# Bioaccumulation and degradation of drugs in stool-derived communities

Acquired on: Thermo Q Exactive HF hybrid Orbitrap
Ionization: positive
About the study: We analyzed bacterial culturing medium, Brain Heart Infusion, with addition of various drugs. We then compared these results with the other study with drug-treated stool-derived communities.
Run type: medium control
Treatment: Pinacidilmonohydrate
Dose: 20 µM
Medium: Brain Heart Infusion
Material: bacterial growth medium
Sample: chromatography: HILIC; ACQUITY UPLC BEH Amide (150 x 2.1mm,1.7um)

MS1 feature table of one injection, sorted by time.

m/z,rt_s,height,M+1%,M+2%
83.061,177,1.2e6,-,-
193.082,177,1.0e6,-,-
261.119,177,9.6e5,-,-
404.251,177,9.2e5,-,-
221.077,177,9.2e5,-,-
440.238,177,9.1e5,-,-
290.208,177,8.6e5,-,-
427.230,177,7.7e5,-,-
149.023,177,3.4e5,-,-
257.197,177,2.1e6,-,-
675.284,177,1.7e6,36,-
400.231,177,1.6e6,-,-
174.472,177,1.5e6,-,-
315.203,177,1.1e6,-,-
252.134,177,1.0e6,-,-
414.246,177,9.9e5,-,-
112.087,177,9.5e5,-,-
181.157,177,9.4e5,-,-
408.234,177,8.9e5,-,-
265.239,177,6.6e5,-,-
111.056,177,5.0e5,-,-
158.092,177,3.7e6,-,-
457.277,177,2.9e6,-,-
336.140,177,1.6e6,-,-
675.331,177,1.3e6,-,-
582.302,177,1.2e6,-,-
438.736,177,8.7e5,-,-
258.187,177,8.4e5,-,-
388.230,177,8.2e5,-,-
574.807,177,7.0e5,-,-
735.374,177,6.9e5,-,-
734.872,177,4.3e5,-,-
329.194,177,4.1e5,-,-
138.137,178,3.0e6,-,-
577.247,178,2.3e6,-,-
263.087,178,2.3e6,-,-
360.224,178,1.7e6,-,-
174.135,178,1.5e6,-,-
70.066,178,1.4e6,-,-
147.614,178,1.3e6,-,-
102.092,178,1.1e6,-,-
92.131,178,1.0e6,-,-
322.708,178,1.0e6,-,-
101.108,178,1.0e6,-,-
74.024,178,8.0e5,-,-
315.713,178,7.8e5,-,-
431.262,178,6.5e5,-,-
275.179,178,6.1e5,-,-
572.341,178,4.9e5,-,-
113.071,178,4.7e5,-,-
504.266,178,4.3e5,-,-
108.056,178,4.1e5,-,-
490.215,178,3.1e6,19,-
247.658,178,2.7e6,-,-
372.224,178,2.5e6,-,-
293.218,178,2.0e6,-,-
317.193,178,1.9e6,-,-
112.076,178,1.3e6,-,-
611.305,178,1.3e6,-,-
669.352,178,1.1e6,71,-
191.066,178,9.7e5,-,-
301.187,178,8.3e5,-,-
207.627,178,6.8e5,-,-
440.214,178,6.7e5,-,-
652.328,178,5.2e5,-,-
335.157,178,4.3e5,-,-
85.077,178,3.3e5,-,-
257.234,178,4.0e6,19,-
430.241,178,4.0e6,-,-
289.187,178,3.2e6,-,-
396.237,178,2.9e6,35,-
313.187,178,7.8e5,51,-
609.299,178,6.0e5,-,-
220.093,178,5.9e5,-,-
61.538,178,5.2e5,-,-
494.309,179,2.5e6,23,-
231.623,179,1.0e6,-,-
493.178,179,8.0e5,-,-
517.274,179,6.8e5,-,-
475.288,179,5.4e5,-,-
425.262,179,4.1e5,-,-
257.124,179,2.2e6,-,-
391.146,179,2.0e6,-,-
391.201,179,2.0e6,27,-
285.119,179,1.6e6,-,-
260.053,179,1.2e6,-,-
347.204,179,1.2e6,-,-
657.329,179,1.1e6,66,-
558.325,179,1.0e6,-,-
477.751,179,9.1e5,42,-
402.234,179,7.3e5,-,-
213.135,179,6.8e5,-,-
64.033,179,5.9e5,-,-
390.235,179,5.7e5,-,-
99.092,179,4.8e5,-,-
80.050,179,4.6e5,-,-
127.087,179,4.3e5,-,-
321.141,180,3.3e6,-,-
213.098,180,2.9e6,-,-
319.198,180,2.1e6,23,-
416.226,180,1.4e6,-,-
522.764,180,1.2e6,86,-
663.324,180,1.1e6,-,-
578.796,180,8.5e5,75,-
447.257,180,8.2e5,-,-
257.179,180,7.5e5,-,-
267.157,180,7.2e5,-,-
534.252,180,7.1e5,-,-
549.247,180,4.6e5,53,-
461.273,180,4.6e5,-,-
384.206,180,4.5e5,-,-
439.590,180,4.4e5,86,-
347.193,180,3.6e6,15,-
375.199,180,1.7e6,-,-
318.130,180,1.7e6,18,-
219.134,180,1.4e6,-,-
221.077,180,1.4e6,-,-
473.273,180,1.3e6,-,-
523.753,180,1.1e6,66,-
314.146,180,1.0e6,-,-
226.082,180,9.3e5,-,-
695.342,180,6.9e5,-,-
406.158,180,6.9e5,-,-
233.125,180,6.7e5,-,-
291.174,180,5.5e5,-,-
287.148,180,5.2e5,-,-
418.229,180,5.1e5,-,-
266.179,180,2.7e6,23,-
251.167,180,2.0e6,-,-
333.188,180,1.9e6,-,-
319.162,180,1.6e6,14,-
222.656,180,1.4e6,-,-
294.148,180,1.3e6,-,-
416.298,180,1.3e6,-,-
489.267,180,9.7e5,30,-
662.318,180,8.9e5,-,-
244.172,180,7.2e5,-,-
322.154,180,6.9e5,-,-
376.146,180,5.5e5,-,-
342.141,180,4.4e5,-,-
588.293,180,4.3e5,-,-
445.314,180,4.2e5,-,-
405.745,180,3.8e5,-,-
377.131,181,4.4e6,14,-
208.653,181,3.5e6,17,-
270.120,181,2.8e6,10,-
338.513,181,2.2e6,64,-
467.741,181,2.0e6,31,-
361.183,181,1.8e6,-,-
388.292,181,1.7e6,19,-
194.650,181,1.6e6,21,-
277.151,181,1.3e6,-,-
346.209,181,1.2e6,-,-
163.108,181,1.1e6,-,-
230.168,181,8.8e5,-,-
405.210,181,8.6e5,40,-
263.161,181,7.9e5,-,-
349.207,181,7.9e5,-,-
374.215,181,7.8e5,-,-
323.200,181,6.5e5,-,-
429.246,181,6.0e5,-,-
525.315,181,5.9e5,-,-
448.240,181,4.6e5,-,-
287.244,181,4.3e5,-,-
459.257,181,4.2e5,-,-
459.329,181,4.1e5,-,-
349.718,181,3.6e5,-,-
387.713,181,2.4e6,37,-
649.820,181,1.9e6,64,-
205.118,181,1.5e6,-,-
551.231,181,1.4e6,20,-
377.203,181,1.1e6,-,-
213.208,181,1.0e6,-,-
215.648,181,1.0e6,-,-
654.358,181,9.9e5,41,-
473.345,181,8.8e5,-,-
237.176,181,7.9e5,-,-
360.199,181,7.8e5,-,-
244.124,181,7.6e5,-,-
279.677,181,7.6e5,-,-
618.310,181,7.3e5,-,-
409.735,181,5.8e5,62,-
287.673,181,5.7e5,-,-
363.199,181,5.3e5,-,-
258.679,181,5.2e5,-,-
408.209,181,5.0e5,-,-
294.689,181,4.9e5,-,-
418.205,181,4.9e5,-,-
803.379,181,4.8e5,-,-
487.242,181,4.3e5,-,-
315.688,181,4.1e5,-,-
489.225,181,3.9e5,-,-
411.246,181,3.8e5,-,-
349.217,181,3.7e5,-,-
434.237,181,3.6e5,-,-
282.169,181,3.4e5,-,-
280.170,181,3.4e5,-,-
591.294,182,4.5e6,54,-
84.081,182,4.3e6,-,-
289.162,182,3.2e6,13,27
